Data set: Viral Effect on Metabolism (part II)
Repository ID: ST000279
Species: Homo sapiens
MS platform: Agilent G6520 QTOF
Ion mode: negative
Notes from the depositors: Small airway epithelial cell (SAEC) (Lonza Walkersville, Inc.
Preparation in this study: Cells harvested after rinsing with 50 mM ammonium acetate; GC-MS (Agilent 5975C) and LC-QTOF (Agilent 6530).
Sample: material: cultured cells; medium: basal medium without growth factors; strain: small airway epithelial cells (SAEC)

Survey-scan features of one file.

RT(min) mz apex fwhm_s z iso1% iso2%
27.39 263.043 2.1e3 15 - - -
27.39 145.034 1.3e3 69 - - -
27.41 205.055 3.8e3 133 - - -
27.41 254.023 2.5e3 120 - - -
27.41 248.053 1.2e3 14 - - -
27.44 132.998 2.6e3 144 - - -
27.44 262.076 2.4e3 110 - - -
27.44 310.905 1.3e3 8 - - -
27.44 234.051 1.3e3 32 - - -
27.44 415.269 1.3e3 7 - - -
27.46 289.118 1.2e3 30 - - -
27.48 307.012 1.9e3 53 - - -
27.48 310.902 1.3e3 24 - - -
27.48 464.289 1.3e3 28 - - -
27.49 503.281 1.3e3 9 - - -
27.51 132.013 1.2e3 126 - - -
27.53 191.021 2.9e3 98 - - -
27.53 409.278 1.2e3 15 - - -
27.54 225.079 2.2e3 64 - - -
27.54 419.257 1.3e3 6 - - -
27.58 237.091 1.6e3 16 - - -
27.58 194.981 1.4e3 20 - - -
27.59 430.247 1.5e3 6 - - -
27.59 490.304 1.4e3 9 - - -
27.59 610.353 1.2e3 12 - - -
27.63 474.277 1.5e3 22 - - -
27.63 564.343 1.4e3 28 - - -
27.63 423.279 1.3e3 20 - - -
27.64 287.046 1.6e3 13 - - -
27.64 287.101 1.3e3 8 - - -
27.64 352.096 1.2e3 12 - - -
27.68 470.253 1.6e3 10 - - -
27.68 377.191 1.3e3 29 - - -
27.69 397.138 1.6e3 55 - - -
27.69 462.278 1.4e3 6 - - -
27.69 235.110 1.3e3 19 - - -
27.71 178.985 1.9e3 140 - - -
27.71 234.050 1.2e3 12 - - -
27.73 446.267 1.5e3 11 - - -
27.73 352.090 1.4e3 9 - - -
27.73 194.057 1.3e3 29 - - -
27.74 365.233 2.3e3 29 - - -
27.78 351.095 3.9e3 133 - - -
27.78 460.295 1.5e3 10 - - -
27.78 470.260 1.3e3 8 - - -
27.79 287.049 1.2e3 9 - - -
27.81 274.052 2.7e3 11 - - -
27.81 327.017 2.3e3 97 - - -
27.81 195.037 1.8e3 71 - - -
27.81 248.054 1.6e3 23 - - -
27.81 356.995 1.4e3 87 - - -
27.86 291.103 2.6e3 65 1 23 -
27.86 276.049 1.2e3 16 - - -
27.86 457.287 1.2e3 18 - - -
27.88 345.088 2.4e3 117 - - -
27.89 474.281 1.4e3 13 - - -
27.91 220.066 2.9e3 139 - - -
27.91 287.045 1.4e3 11 - - -
27.91 423.096 1.3e3 63 - - -
27.91 488.278 1.2e3 20 - - -
27.93 462.280 1.4e3 11 - - -
27.93 460.300 1.3e3 59 - - -
27.96 237.090 1.6e3 9 - - -
27.96 490.307 1.3e3 18 - - -
27.98 325.184 1.3e3 40 - - -
27.99 255.024 2.2e3 231 - - -
27.99 352.091 1.4e3 20 - - -
28.01 156.952 2.1e3 5 - - -
28.03 694.956 1.9e3 104 - - -
28.03 352.036 1.8e3 14 - - -
28.03 624.397 1.3e3 36 - - -
28.04 419.251 1.3e3 22 - - -
28.06 446.269 1.4e3 13 - - -
28.06 397.135 1.3e3 22 - - -
28.06 176.930 1.3e3 94 - - -
28.06 644.954 1.3e3 8 - - -
28.06 192.904 1.2e3 45 - - -
28.08 235.042 1.2e3 13 - - -
28.09 286.101 2.6e3 118 - - -
28.09 194.981 1.4e3 19 - - -
28.09 565.329 1.3e3 6 - - -
28.11 489.297 1.6e3 10 - - -
28.11 420.252 1.4e3 10 - - -
28.14 391.243 1.9e3 56 - - -
28.14 311.171 1.3e3 59 - - -
28.16 418.254 1.7e3 11 - - -
28.18 307.013 2.2e3 49 - - -
28.18 263.045 1.9e3 11 - - -
28.18 462.286 1.5e3 17 - - -
28.18 564.341 1.2e3 52 - - -
28.21 350.109 1.3e3 22 - - -
28.21 474.281 1.3e3 40 - - -
28.23 446.275 1.5e3 27 - - -
28.24 365.110 3.2e3 127 - - -
28.24 476.320 1.5e3 4 - - -
28.26 463.292 2.1e3 62 - - -
28.26 208.935 1.9e3 94 - - -
28.26 263.104 1.6e3 37 - - -
28.26 443.090 1.4e3 59 - - -
28.28 183.008 1.4e3 91 - - -
28.29 225.079 2.6e3 28 - - -
28.29 276.051 1.3e3 33 - - -
28.31 344.999 2.2e3 45 - - -
28.31 475.300 1.7e3 42 - - -
28.33 171.139 2.7e3 135 - - -
28.33 365.238 1.6e3 8 - - -
28.33 115.077 1.4e3 106 - - -
28.33 248.054 1.4e3 25 - - -
28.33 476.326 1.4e3 6 - - -
28.34 404.231 1.4e3 37 - - -
28.34 261.129 1.4e3 26 - - -
28.34 269.247 1.3e3 15 - - -
28.38 263.042 2.2e3 48 - - -
28.38 287.098 1.2e3 33 - - -
28.39 494.969 1.3e3 74 - - -
28.41 194.058 1.5e3 41 - - -
28.46 397.136 1.4e3 36 - - -
28.48 365.237 1.6e3 4 - - -
28.49 361.190 1.6e3 71 - - -
28.53 157.124 3.3e3 137 - - -
28.53 255.026 2.5e3 47 - - -
28.53 194.985 1.3e3 10 - - -
28.54 274.054 3.2e3 110 - - -
28.54 352.090 1.3e3 24 - - -
28.54 277.057 1.2e3 12 - - -
28.56 940.001 2.2e3 50 - - -
28.56 311.169 1.9e3 41 - - -
28.56 1177.238 1.6e3 52 - - -
28.56 1041.041 1.6e3 129 - - -
28.56 997.013 1.6e3 62 - - -
28.56 347.212 1.2e3 36 - - -
28.58 178.045 1.3e3 25 - - -
28.59 435.278 1.9e3 23 - - -
28.59 307.014 1.9e3 16 - - -
28.59 462.285 1.3e3 13 - - -
28.61 143.108 2.0e3 127 - - -
28.61 195.037 1.6e3 16 - - -
28.61 350.109 1.3e3 23 - - -
28.63 263.039 2.4e3 13 - - -
28.66 180.994 2.8e3 139 - - -
28.66 476.327 1.3e3 9 - - -
28.68 248.051 1.6e3 12 - - -
28.68 366.054 1.5e3 50 - - -
28.68 476.319 1.3e3 8 - - -
28.69 258.923 2.0e3 34 - - -
28.71 583.333 1.2e3 7 - - -
28.73 307.010 2.1e3 6 - - -
28.73 277.054 1.4e3 22 - - -
28.73 446.273 1.2e3 22 - - -
28.74 444.972 1.8e3 96 - - -
28.74 261.059 1.6e3 98 - - -
28.74 487.283 1.2e3 19 - - -
28.76 130.995 2.2e3 115 - - -
28.76 191.021 1.9e3 20 - - -
28.76 211.065 1.9e3 65 - - -
28.76 287.044 1.3e3 17 - - -
28.76 119.137 1.3e3 9 - - -
28.78 369.102 1.7e3 51 - - -
28.78 286.913 1.4e3 96 - - -
28.78 489.295 1.3e3 13 - - -
28.78 269.248 1.3e3 24 - - -
28.78 420.249 1.3e3 26 - - -
28.79 225.078 2.5e3 21 - - -
28.79 237.092 2.0e3 119 - - -
28.79 365.238 1.6e3 13 - - -
28.79 287.101 1.2e3 9 - - -
28.79 366.051 1.2e3 12 - - -
28.81 304.173 1.3e3 10 - - -
28.81 476.319 1.2e3 4 - - -
28.83 138.940 1.8e3 12 - - -
28.83 178.986 1.2e3 23 - - -
28.84 744.954 1.3e3 45 - - -
28.86 459.310 2.0e3 8 - - -
28.86 171.104 1.4e3 6 - - -
28.88 61.989 3.3e3 58 - - -
28.88 341.030 1.9e3 104 - - -
28.88 208.936 1.4e3 9 - - -
28.88 276.048 1.4e3 11 - - -
28.88 234.924 1.2e3 11 - - -
28.89 307.015 1.8e3 6 - - -
28.89 234.049 1.6e3 49 - - -
28.89 116.999 1.5e3 64 - - -
28.91 215.037 1.9e3 105 - - -
28.91 263.103 1.7e3 32 - - -
28.93 365.246 1.3e3 12 - - -
28.96 474.291 1.3e3 7 - - -
28.98 271.094 3.7e3 6 - - -
28.98 225.091 3.0e3 6 - - -
28.98 227.214 2.5e3 6 - - -
28.98 171.149 2.0e3 6 - - -
28.98 234.062 1.7e3 6 - - -
28.98 263.115 1.5e3 6 - - -
28.98 138.952 1.4e3 6 - - -
28.99 194.952 3.0e3 6 - - -
28.99 235.195 2.9e3 6 - - -
28.99 293.193 2.8e3 5 - - -
28.99 263.054 2.3e3 6 - - -
28.99 155.958 2.2e3 6 - - -
28.99 215.048 1.9e3 6 - - -
28.99 191.032 1.9e3 6 - - -
